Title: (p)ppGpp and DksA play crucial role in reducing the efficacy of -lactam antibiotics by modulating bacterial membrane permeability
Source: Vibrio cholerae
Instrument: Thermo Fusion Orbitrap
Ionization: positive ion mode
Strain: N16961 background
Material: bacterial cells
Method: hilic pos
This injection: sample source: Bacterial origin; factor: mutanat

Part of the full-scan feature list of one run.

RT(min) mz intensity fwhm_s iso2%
10.51 355.0115 5.7e3 135 -
10.51 141.0659 5.6e3 25 -
10.54 98.0714 7.3e3 242 -
10.54 218.0336 5.9e3 76 -
10.54 114.0663 5.7e3 130 -
10.54 360.9780 5.5e3 69 -
10.57 538.1625 5.9e3 81 -
10.57 562.6273 5.8e3 348 -
10.63 350.7642 1.1e4 403 -
10.63 388.7201 7.7e3 232 -
10.66 120.9663 5.2e3 35 -
10.72 263.2492 8.9e3 18 -
10.72 398.6440 6.1e3 115 -
10.72 351.3299 5.5e3 156 -
10.72 315.2122 5.2e3 174 -
10.74 158.1733 1.0e4 35 -
10.74 235.1904 5.6e3 289 -
10.80 195.1228 8.0e3 32 -
10.83 304.7481 7.9e3 160 -
10.83 482.6555 5.7e3 291 -
10.83 185.1172 5.5e3 28 -
10.86 118.0945 8.1e3 92 -
10.89 101.0962 8.0e3 243 -
10.89 386.6939 7.5e3 220 -
10.89 460.6264 6.4e3 151 -
10.95 75.0554 5.4e3 149 -
10.95 457.2716 5.2e3 36 -
10.98 200.1281 5.8e3 115 -
11.01 200.0230 4.0e4 197 -
11.01 263.2493 1.1e4 16 -
11.04 408.6261 6.1e3 165 -
11.07 169.1223 5.2e3 98 -
11.13 484.6529 6.6e3 115 -
11.22 468.5819 6.4e3 59 -
11.25 390.7178 5.5e3 100 -
11.28 232.8418 1.1e4 460 -
11.28 169.0374 5.6e3 85 -
11.31 380.7070 7.4e3 272 -
11.31 195.1227 7.2e3 14 -
11.33 378.6809 6.3e3 293 -
11.42 139.1118 5.0e4 268 -
11.45 392.6576 6.5e3 80 -
11.45 127.0866 5.2e3 29 -
11.48 328.7356 6.3e3 405 -
11.51 292.7980 8.7e3 121 -
11.51 408.7411 6.0e3 213 -
11.51 287.7799 5.4e3 57 -
11.54 584.6093 5.5e3 64 -
11.63 314.7876 1.3e4 130 -
11.69 195.1228 8.8e3 20 -
11.69 122.0894 6.3e3 89 -
11.69 684.5655 5.4e3 18 -
11.72 263.2493 8.9e3 39 -
11.72 270.8849 6.3e3 552 -
11.72 610.6332 5.5e3 121 -
11.81 372.3190 5.4e3 48 -
11.84 308.7720 7.9e3 279 -
11.84 457.2716 5.3e3 119 -
11.87 450.7206 5.8e3 167 -
11.93 510.6767 5.2e3 107 -
12.02 195.1228 9.2e3 27 -
12.02 394.3469 5.9e3 140 -
12.08 132.1496 5.9e3 309 -
12.11 323.2987 6.9e3 724 -
12.11 371.1014 5.6e3 41 -
12.11 155.1067 5.4e3 30 -
12.17 94.9297 5.6e4 62 -
12.17 360.9780 6.0e3 75 -
12.20 263.2494 8.5e3 28 -
12.20 596.7034 5.4e3 78 -
12.20 236.8315 5.2e3 105 -
12.26 175.1329 1.2e4 62 -
12.29 268.1040 5.8e3 587 -
12.32 169.0374 5.6e3 68 -
12.37 181.0285 5.2e4 374 -
12.46 195.1226 7.0e3 12 -
12.49 345.0871 5.6e3 92 -
12.55 175.1329 1.0e4 27 -
12.55 195.1226 8.4e3 18 -
12.61 610.1843 1.1e4 401 -
12.64 306.7744 1.4e4 426 -
12.70 176.0931 6.8e3 101 -
12.70 538.1627 5.6e3 139 -
12.73 434.7467 6.9e3 282 -
12.79 252.8055 7.9e3 311 -
12.79 266.8392 5.4e3 380 -
12.79 166.0520 5.4e3 45 -
12.85 263.2494 9.0e3 98 -
12.85 508.6792 5.6e3 167 -
12.88 684.2030 6.3e3 343 -
12.91 374.7440 5.6e3 62 -
12.91 227.1755 5.2e3 46 -
12.94 611.1852 5.6e3 30 -
12.94 129.1023 5.4e3 330 -
12.97 195.1225 8.4e3 14 -
13.08 269.2476 6.0e3 133 -
13.14 73.0649 5.5e3 130 -
13.17 558.5853 5.3e3 45 -
13.23 394.2896 5.7e3 91 -
13.26 195.1228 8.1e3 27 -
13.29 248.7815 6.2e3 52 -
13.32 203.0811 2.7e4 7 -
13.32 203.0855 1.6e4 117 -
13.41 94.9297 5.5e4 84 -
13.44 257.2476 9.2e3 197 -
13.47 122.0813 6.0e4 406 -
13.47 195.1228 8.7e3 14 -
13.47 424.6969 7.8e3 140 -
13.50 352.7619 7.1e3 101 -
13.65 276.2534 9.6e3 27 -
13.68 150.0267 5.2e3 108 -
13.74 611.1850 5.3e3 85 -
13.77 175.1329 1.3e4 71 -
13.80 286.7765 5.8e3 108 -
13.86 195.1226 7.8e3 18 -
13.86 368.8621 6.9e3 66 -
13.89 274.2459 5.7e3 208 -
13.91 276.2533 6.6e3 21 -
13.91 252.9189 6.5e3 126 -
14.03 181.0284 4.9e4 30 -
14.03 195.1227 9.7e3 20 -
14.03 141.0053 7.0e3 128 -
14.06 482.6556 5.3e3 53 -
14.09 146.1652 1.3e4 488 -
14.12 124.0394 4.4e4 406 -
14.12 410.7203 8.7e3 27 -
14.12 355.0116 5.4e3 174 -
14.27 584.6093 6.0e3 57 -
14.30 286.7765 5.8e3 37 -
14.33 165.0509 2.4e4 704 -
14.39 195.1228 7.9e3 14 -
14.39 169.0374 6.0e3 151 -
14.42 98.9190 5.8e3 51 -
14.45 199.0390 1.4e4 358 -
14.48 276.2533 7.1e3 11 -
14.54 378.6809 5.9e3 48 -
14.59 94.9297 5.2e4 78 -
14.62 122.0813 5.6e4 28 -
14.65 195.1227 9.4e3 18 -
14.65 263.2493 8.8e3 30 -
14.68 247.2268 2.2e4 756 -
14.71 380.7070 5.8e3 128 -
14.71 199.1917 5.3e3 62 -
14.74 125.1074 5.9e3 28 -
14.77 276.2533 7.2e3 60 -
14.80 320.3160 5.6e3 169 -
14.80 294.7899 5.6e3 108 -
14.83 122.0813 6.3e4 21 -
14.83 195.1225 9.2e3 14 -
14.92 217.2162 5.9e3 28 -
14.98 510.6766 5.9e3 28 -
15.01 388.7201 5.4e3 165 -
15.04 294.2914 5.2e3 94 -
15.07 90.0551 1.1e4 262 -
15.10 175.1329 1.0e4 78 -
15.13 183.0615 1.1e4 200 -
15.13 195.1227 8.4e3 16 -
15.19 289.1412 5.8e3 14 -
15.19 434.7465 5.3e3 62 -
15.21 334.7903 7.1e3 53 -
15.21 570.6796 6.8e3 46 -
15.21 227.1754 5.9e3 14 -
15.30 408.6262 5.8e3 48 -
15.33 195.1228 1.1e4 41 -
15.33 157.0860 6.0e3 245 -
15.33 104.0788 5.9e3 138 -
15.42 215.1642 9.3e3 263 -
15.42 263.2493 8.9e3 60 -
15.42 248.1856 5.2e3 23 -
15.45 269.2112 8.3e3 355 -
15.45 584.6092 5.2e3 106 -
15.48 572.6771 6.1e3 60 -
15.54 248.7814 5.5e3 98 -
15.57 334.8646 5.3e3 239 -
15.63 174.1601 1.1e4 204 -
15.66 180.1594 1.3e4 190 -
15.66 113.0710 5.6e3 282 -
15.72 537.1659 6.7e3 60 -
15.72 246.7896 5.9e3 339 -
15.72 284.8053 5.6e3 57 -
15.75 410.7203 6.1e3 92 -
15.78 239.2006 5.8e3 19 -
15.78 171.1016 5.7e3 113 -
15.81 196.9524 1.3e4 442 -
15.86 217.1071 1.9e4 566 -
15.86 89.0598 1.0e4 506 -
15.86 276.2534 7.2e3 12 -
15.86 416.2149 5.8e3 60 -
15.95 264.2534 1.6e4 745 -
15.98 94.9297 5.3e4 46 -
15.98 277.2653 2.2e4 415 -
16.01 195.1228 8.9e3 12 -
16.01 112.0758 7.5e3 264 -
16.10 107.0704 2.0e4 736 -
16.13 136.1050 1.2e4 756 -
16.13 195.1227 9.1e3 14 -
16.13 315.2122 5.3e3 25 -
16.19 234.1336 8.6e3 163 -
16.19 237.1850 5.5e3 57 -
16.28 484.6529 6.2e3 126 -
